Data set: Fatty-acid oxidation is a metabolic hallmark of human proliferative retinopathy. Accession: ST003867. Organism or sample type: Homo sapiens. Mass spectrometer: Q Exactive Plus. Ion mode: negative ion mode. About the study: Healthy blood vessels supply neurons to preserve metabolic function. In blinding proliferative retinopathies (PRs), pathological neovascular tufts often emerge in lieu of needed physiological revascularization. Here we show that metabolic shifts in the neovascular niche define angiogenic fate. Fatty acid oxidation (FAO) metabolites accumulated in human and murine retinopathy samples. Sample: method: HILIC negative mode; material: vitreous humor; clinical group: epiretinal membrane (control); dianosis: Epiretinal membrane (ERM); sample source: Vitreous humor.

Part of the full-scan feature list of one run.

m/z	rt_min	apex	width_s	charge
633.038	3.18	7.1e6	34	1
291.008	3.18	3.1e6	66	-
427.019	3.18	3.1e6	65	-
263.012	3.18	2.7e6	71	-
209.004	3.18	2.1e6	66	-
141.011	3.21	4.8e6	8	-
143.021	3.21	5.2e6	12	-
345.016	3.24	4.4e6	69	-
141.022	3.26	3.2e6	6	-
99.006	3.27	2.1e6	4	-
127.001	3.28	1.5e7	7	-
141.012	3.28	4.0e6	5	-
129.056	3.28	2.4e6	3	1
181.010	3.30	2.3e6	74	-
99.006	3.30	2.1e6	2	-
127.001	3.31	1.5e7	3	1
141.012	3.31	4.3e6	8	-
127.001	3.36	1.4e7	5	-
141.012	3.44	3.7e6	5	-
118.051	3.44	2.5e6	2	-
141.012	3.46	3.8e6	10	-
118.051	3.47	4.7e6	2	-
391.071	3.48	3.1e6	6	1
145.062	3.49	3.7e7	6	1
227.065	3.49	2.0e7	6	1
309.068	3.49	4.2e6	6	-
473.074	3.49	2.2e6	6	1
127.051	3.50	2.8e6	6	1
200.054	3.51	4.7e6	7	1
118.051	3.51	6.3e6	3	1
113.022	3.55	2.1e6	1	-
99.006	3.55	2.4e6	15	-
124.007	3.56	5.1e6	2	-
117.056	3.57	2.7e6	5	-
124.007	3.58	5.4e6	1	-
126.905	3.59	2.8e6	2	-
180.067	3.60	4.2e6	6	-
113.022	3.61	3.0e6	5	-
141.012	3.62	3.0e6	5	-
117.056	3.62	2.7e6	3	1
113.022	3.65	2.9e6	4	-
126.905	3.65	6.9e6	8	-
141.012	3.68	3.8e6	2	-
127.001	3.69	1.4e7	22	-
285.101	3.69	3.4e6	92	-
141.012	3.69	3.3e6	6	-
99.006	3.69	2.7e6	3	-
173.104	3.69	2.1e6	9	-
103.040	3.70	3.8e6	2	-
99.006	3.72	2.4e6	5	-
142.020	3.72	1.9e7	15	-
141.012	3.72	2.9e6	3	-
141.011	3.78	3.1e6	7	-
113.022	3.79	2.1e6	2	-
89.024	3.79	2.9e6	2	-
141.012	3.79	2.9e6	2	-
99.006	3.81	2.4e6	3	-
154.062	3.81	5.9e6	6	1
104.035	3.82	3.3e6	2	-
127.001	3.83	1.3e7	7	-
141.012	3.83	2.7e6	4	-
103.040	3.84	1.1e7	8	-
511.328	3.84	2.5e6	30	1
407.281	3.84	2.4e6	54	1
89.024	3.84	1.9e7	2	-
104.035	3.84	5.3e6	2	1
185.043	3.84	3.6e6	11	-
141.020	3.85	5.2e6	1	-
186.039	3.86	3.8e6	4	-
89.024	3.86	3.6e7	1	-
104.035	3.86	4.4e6	2	-
89.024	3.89	6.8e7	1	-
80.917	3.89	2.2e6	2	-
89.024	3.90	1.4e8	4	-
335.034	3.91	2.9e6	5	1
141.012	3.91	2.0e6	3	-
171.028	3.92	3.8e7	7	1
141.020	3.92	5.1e6	1	-
90.028	3.92	3.9e6	4	-
253.031	3.92	2.8e6	6	1
80.917	3.92	2.2e6	3	-
92.928	3.93	3.1e6	1	-
89.024	3.93	2.5e8	2	1
157.012	3.93	2.3e6	4	1
201.038	3.94	7.9e7	2	1
148.980	3.94	3.2e6	2	-
215.054	3.94	2.4e6	5	1
541.338	3.94	3.6e6	3	1
301.096	3.95	6.3e6	2	1
315.112	3.95	3.5e6	2	1
118.970	3.95	5.1e6	4	-
89.024	3.96	3.0e8	2	-
262.990	3.96	2.0e6	1	-
92.928	3.97	2.3e7	2	-
116.973	3.97	1.6e7	7	-
152.884	3.97	2.1e6	1	-
248.973	3.97	8.0e6	35	-
96.922	3.97	2.9e6	1	-
134.895	3.97	2.8e6	1	-
94.925	3.97	1.9e7	1	-
218.103	3.97	1.6e7	3	1
146.983	3.97	1.3e7	6	1
160.062	3.97	2.9e6	2	1
78.919	3.97	2.2e6	3	-
89.024	3.98	2.9e8	1	-
187.042	3.99	6.5e6	4	1
89.024	4.00	3.1e8	3	1
94.925	4.00	3.9e7	2	-
270.798	4.00	2.6e6	7	-
266.804	4.00	2.5e6	7	-
210.842	4.00	2.5e6	14	-
92.928	4.00	5.4e7	1	-
268.801	4.00	4.1e6	7	-
221.012	4.01	9.4e7	3	1
293.034	4.01	3.3e7	2	1
222.012	4.01	3.4e6	3	-
189.041	4.01	6.1e6	5	1
128.035	4.02	2.4e7	4	1
313.006	4.02	2.7e6	3	1
92.928	4.02	7.3e7	2	-
150.887	4.02	5.7e6	14	-
298.990	4.03	3.2e7	3	1
152.884	4.03	5.6e6	14	-
90.028	4.03	5.5e6	2	-
126.020	4.03	4.0e6	4	1
144.030	4.03	3.6e6	4	-
94.925	4.03	5.0e7	1	-
263.023	4.03	4.0e6	2	1
154.881	4.03	2.1e6	11	-
226.969	4.04	6.7e6	4	1
304.946	4.04	5.4e6	4	-
148.991	4.04	4.8e6	3	1
364.913	4.04	2.3e6	3	-
94.925	4.05	5.3e7	2	-
92.928	4.05	8.1e7	2	-
96.922	4.08	9.9e6	12	-
92.928	4.08	8.2e7	2	-
128.035	4.08	2.5e6	2	-
94.925	4.09	5.6e7	6	-
92.928	4.11	7.9e7	5	-
94.925	4.11	5.4e7	1	-
154.947	4.11	2.6e6	6	-
172.958	4.11	8.1e6	8	-
146.046	4.11	2.5e6	8	1
232.925	4.12	4.7e6	9	-
286.912	4.13	2.8e6	11	-
89.024	4.15	2.7e7	4	1
208.935	4.17	2.6e7	13	-
127.002	4.18	2.0e6	1	-
261.057	4.18	4.2e6	11	1
210.932	4.19	1.1e7	13	-
209.934	4.19	2.8e6	9	1
247.041	4.20	3.1e7	8	1
215.033	4.20	2.1e6	8	-
101.024	4.22	4.9e6	3	1
96.922	4.22	2.3e6	2	-
160.842	4.22	1.9e6	17	-
134.895	4.22	3.1e6	3	-
94.925	4.23	8.9e6	2	-
116.973	4.24	1.3e7	8	1
129.019	4.24	2.2e7	3	1
191.020	4.24	1.4e7	3	1
232.925	4.24	2.1e6	1	-
172.958	4.25	6.4e6	1	-
186.974	4.25	3.7e6	2	-
89.024	4.25	1.8e7	2	-
142.020	4.27	9.8e6	33	1
127.001	4.27	9.0e6	4	-
223.020	4.29	1.1e7	26	-
387.027	4.29	3.7e6	14	1
196.073	4.31	2.8e6	6	-
135.030	4.31	2.5e6	1	-
141.017	4.31	2.2e8	33	1
127.001	4.31	1.0e7	7	1
305.023	4.31	8.6e6	21	-
135.030	4.33	6.8e6	1	-
227.101	4.34	2.0e6	8	1
145.098	4.35	5.2e6	8	1
511.328	4.35	4.4e6	29	1
135.030	4.36	1.1e7	2	-
127.001	4.41	9.1e6	3	-
163.025	4.42	3.1e6	5	-
145.098	4.43	2.8e6	3	-
214.071	4.43	2.2e6	360	-
179.056	4.44	1.9e6	6	1
127.001	4.45	9.1e6	8	-
135.030	4.47	4.0e7	5	-
165.041	4.54	5.6e6	6	1
151.026	4.56	2.3e7	6	1
89.024	4.58	5.0e6	6	-
141.020	4.58	2.5e6	1	-
127.001	4.60	7.7e6	8	-
407.281	4.62	3.6e6	29	-
195.051	4.62	2.1e6	13	1
271.085	4.63	3.1e6	29	-
433.297	4.63	3.1e6	30	-
285.101	4.66	3.9e6	31	-
141.020	4.66	3.4e6	1	-
207.070	4.67	2.3e7	31	-
193.054	4.67	1.3e7	30	-
